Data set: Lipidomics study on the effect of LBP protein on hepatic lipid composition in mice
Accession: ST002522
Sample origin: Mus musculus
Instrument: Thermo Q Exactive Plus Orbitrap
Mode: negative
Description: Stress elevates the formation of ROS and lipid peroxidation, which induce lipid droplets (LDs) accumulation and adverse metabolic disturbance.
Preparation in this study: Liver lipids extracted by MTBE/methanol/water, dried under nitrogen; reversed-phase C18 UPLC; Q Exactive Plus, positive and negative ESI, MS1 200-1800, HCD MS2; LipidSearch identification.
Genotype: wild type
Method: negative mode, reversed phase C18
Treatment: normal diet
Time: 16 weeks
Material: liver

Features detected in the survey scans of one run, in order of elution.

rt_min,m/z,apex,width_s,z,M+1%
7.56,297.1687,3.6e4,30,-,-
7.59,949.5017,2.2e5,8,1,62
7.59,470.8693,4.5e4,28,-,-
7.59,821.5280,4.2e4,9,-,-
7.59,534.8843,3.8e4,12,-,-
7.61,694.4263,1.7e5,6,-,-
7.61,664.4158,1.3e5,7,-,-
7.61,845.5145,6.3e4,6,-,-
7.63,966.5425,1.1e5,7,-,-
7.63,985.5180,7.1e4,6,-,-
7.63,317.9490,5.4e4,54,-,-
7.63,325.8598,4.8e4,263,-,-
7.63,566.8994,4.4e4,73,-,-
7.63,513.3762,3.8e4,33,-,-
7.66,1052.5032,6.8e4,10,-,-
7.66,588.8329,3.6e4,12,-,-
7.68,380.7115,5.4e4,16,-,-
7.68,506.8584,4.2e4,46,-,-
7.68,718.7844,3.7e4,45,-,-
7.68,301.5455,3.6e4,19,-,-
7.68,306.9662,3.6e4,34,-,-
7.70,760.4888,1.4e5,7,1,41
7.70,308.9138,8.0e4,133,-,-
7.70,839.5053,7.0e4,5,-,-
7.70,452.8450,5.8e4,137,-,-
7.70,214.9924,4.7e4,8,-,-
7.70,293.2103,4.5e4,15,-,-
7.72,588.6876,4.9e4,25,-,-
7.72,954.4202,4.2e4,5,-,-
7.75,964.4492,1.8e5,11,1,54
7.75,745.5457,1.4e5,7,-,-
7.75,874.4791,1.2e5,8,-,-
7.75,1032.4360,1.1e5,7,1,49
7.75,890.4458,1.1e5,8,-,-
7.75,1100.4237,6.1e4,8,-,-
7.75,864.4519,5.9e4,8,-,-
7.75,974.4047,4.2e4,7,-,-
7.75,267.1416,4.0e4,15,-,-
7.75,314.9305,3.7e4,5,-,-
7.75,201.6284,3.6e4,5,-,-
7.77,886.4332,6.0e4,8,-,-
7.77,219.8435,4.8e4,139,-,-
7.77,724.8685,4.8e4,12,-,-
7.77,844.4495,4.3e4,5,-,-
7.79,618.8474,6.4e4,41,-,-
7.79,333.9358,4.7e4,143,-,-
7.79,215.0235,4.7e4,11,-,-
7.79,526.8644,4.3e4,11,-,-
7.79,438.8710,3.7e4,7,-,-
7.81,854.4902,9.5e4,5,-,-
7.81,875.4827,7.0e4,11,-,-
7.81,420.9033,6.7e4,23,-,-
7.81,682.8139,4.3e4,18,-,-
7.81,225.9581,4.2e4,51,-,-
7.84,221.8405,4.8e4,60,-,-
7.84,401.9229,4.7e4,26,-,-
7.86,262.8779,6.2e4,48,-,-
7.88,983.4567,2.5e5,11,1,57
7.88,377.0830,2.0e5,15,-,-
7.88,1093.4088,2.0e5,7,1,55
7.88,1123.4420,1.8e5,7,-,-
7.88,1067.4293,1.3e5,5,-,-
7.88,460.3273,7.5e4,8,-,-
7.88,257.2102,4.8e4,27,-,-
7.91,1025.4239,2.4e5,7,1,47
7.91,977.4642,2.2e5,8,-,-
7.91,957.4374,2.2e5,7,1,73
7.91,942.4877,2.1e5,9,1,37
7.91,1197.4492,2.0e5,7,1,63
7.91,1010.5298,1.9e5,8,1,47
7.91,214.6292,1.6e5,7,-,-
7.91,214.3848,1.6e5,5,-,-
7.91,955.4809,1.6e5,7,-,-
7.91,1009.4661,1.6e5,9,1,53
7.91,469.0181,1.3e5,7,-,-
7.91,215.0904,1.1e5,30,-,-
7.91,457.3140,1.1e5,25,-,-
7.91,971.4952,1.1e5,14,-,-
7.91,1078.4551,1.0e5,8,-,-
7.91,243.1218,1.0e5,29,-,-
7.91,1145.4383,1.0e5,9,-,-
7.91,214.9503,9.3e4,19,-,-
7.91,202.0126,8.8e4,56,-,-
7.91,271.1168,8.7e4,25,-,-
7.91,527.3917,8.6e4,36,-,-
7.91,241.0235,7.7e4,50,-,-
7.91,404.8792,7.5e4,30,-,-
7.91,1078.5168,7.3e4,8,-,-
7.91,231.1218,4.9e4,10,-,-
7.93,810.5046,2.1e5,5,-,-
7.93,215.0200,1.4e5,430,-,-
7.93,999.4422,1.3e5,5,-,-
7.93,254.9370,8.2e4,25,-,-
7.95,203.0583,1.2e5,132,-,-
7.95,213.0133,7.2e4,33,-,-
7.95,214.1430,5.4e4,26,-,-
7.95,289.1272,5.4e4,10,-,-
8.00,1155.4769,1.9e5,7,-,-
8.00,1013.4880,1.6e5,8,-,-
8.00,220.8821,1.6e5,7,-,-
8.00,1081.4724,1.6e5,5,-,-
8.00,941.4812,1.6e5,11,-,-
8.00,459.3237,1.5e5,44,-,-
8.00,1051.4433,1.2e5,11,-,-
8.00,221.1333,8.6e4,5,-,-
8.00,330.9184,5.8e4,23,-,-
8.02,849.5423,1.1e5,5,-,-
8.02,201.1476,6.4e4,21,-,-
8.02,203.0905,5.3e4,43,-,-
8.02,316.0339,4.7e4,7,-,-
8.04,842.5108,2.3e5,5,1,50
8.04,1031.4580,1.7e5,6,-,-
8.04,280.9362,1.3e5,77,-,-
8.04,910.4991,1.2e5,7,-,-
8.04,243.1946,7.2e4,23,-,-
8.04,292.9846,6.4e4,38,-,-
8.04,296.2291,4.6e4,37,-,-
8.07,940.4499,1.9e5,8,-,-
8.07,850.4806,1.7e5,8,1,51
8.07,301.5456,1.7e5,23,-,-
8.07,891.4721,1.5e5,6,-,-
8.07,933.4384,1.3e5,6,1,76
8.07,1105.4618,1.2e5,6,-,-
8.07,1001.4267,1.0e5,6,-,-
8.07,959.4566,9.1e4,8,-,-
8.07,840.4520,6.9e4,7,-,-
8.07,232.9296,4.7e4,15,-,-
8.09,920.5440,2.6e5,6,1,52
8.09,694.4262,2.6e5,6,-,-
8.09,866.4449,8.5e4,6,-,-
8.09,271.1896,7.7e4,65,-,-
8.09,336.9389,5.4e4,10,-,-
8.09,325.8598,5.4e4,42,-,-
8.09,556.8777,4.7e4,11,-,-
8.09,271.1168,4.6e4,8,-,-
8.11,316.8849,8.0e4,40,-,-
8.14,837.5425,1.6e5,6,-,-
8.14,830.4903,1.2e5,12,1,51
8.14,898.4774,7.9e4,13,1,55
8.14,219.8434,5.3e4,33,-,-
8.14,286.9677,4.6e4,14,-,-
8.16,998.4858,1.3e5,6,-,-
8.16,769.4974,1.2e5,6,-,-
8.16,909.5455,1.0e5,10,-,-
8.16,852.5067,9.3e4,8,-,-
8.16,895.5317,7.2e4,7,-,-
8.16,211.0956,7.1e4,25,-,-
8.16,1082.4473,4.4e4,8,-,-
8.16,253.1062,4.2e4,11,-,-
8.18,790.5109,2.3e5,6,1,35
8.18,1063.4884,1.9e5,8,-,-
8.18,471.3295,1.6e5,118,-,-
8.18,930.4950,1.4e5,8,-,-
8.18,1072.4882,1.3e5,11,1,79
8.18,926.4860,1.2e5,6,-,-
8.18,200.1351,8.8e4,6,-,-
8.18,994.4765,8.6e4,7,-,-
8.18,1014.4586,7.8e4,7,-,-
8.18,1140.4761,7.8e4,8,-,-
8.18,1066.4726,7.4e4,7,-,-
8.18,339.2516,7.0e4,39,-,-
8.18,289.8832,5.1e4,36,-,-
8.18,452.8602,4.7e4,17,-,-
8.18,390.9035,4.2e4,21,-,-
8.18,215.1327,3.6e4,6,-,-
8.20,908.5134,1.2e5,5,-,-
8.20,225.1111,8.6e4,33,-,-
8.20,213.0750,8.4e4,43,-,-
8.20,213.0133,7.9e4,8,-,-
8.20,307.1893,7.6e4,38,-,-
8.20,267.1947,7.3e4,125,-,-
8.20,269.0858,6.9e4,17,-,-
8.20,236.1035,6.5e4,22,-,-
8.20,395.8911,5.5e4,39,-,-
8.20,238.9167,4.7e4,61,-,-
8.20,444.8882,4.3e4,35,-,-
8.23,1054.5175,2.2e5,5,1,56
8.23,854.4900,2.1e5,7,1,49
8.23,733.5456,2.1e5,7,-,-
8.23,840.5268,1.3e5,5,-,-
8.23,758.4933,1.3e5,10,-,-
8.23,841.5295,1.2e5,5,-,-
8.23,204.9550,9.7e4,373,-,-
8.23,922.4779,8.3e4,8,-,-
8.23,239.0905,7.8e4,101,-,-
8.23,458.8769,5.7e4,33,-,-
8.23,249.1476,5.0e4,31,-,-
8.23,452.8451,4.8e4,21,-,-
8.23,283.2258,4.8e4,35,-,-
8.23,361.8868,4.8e4,12,-,-
8.23,225.9581,4.7e4,11,-,-
8.23,527.3552,4.7e4,14,-,-
8.23,239.9474,4.5e4,22,-,-
8.23,514.2810,4.3e4,22,-,-
8.23,221.1528,4.1e4,14,-,-
8.25,960.5146,2.3e5,7,1,46
8.25,486.3487,5.5e4,34,-,-
8.25,205.0698,5.2e4,14,-,-
8.25,327.2518,5.0e4,29,-,-
8.25,228.7967,4.9e4,24,-,-
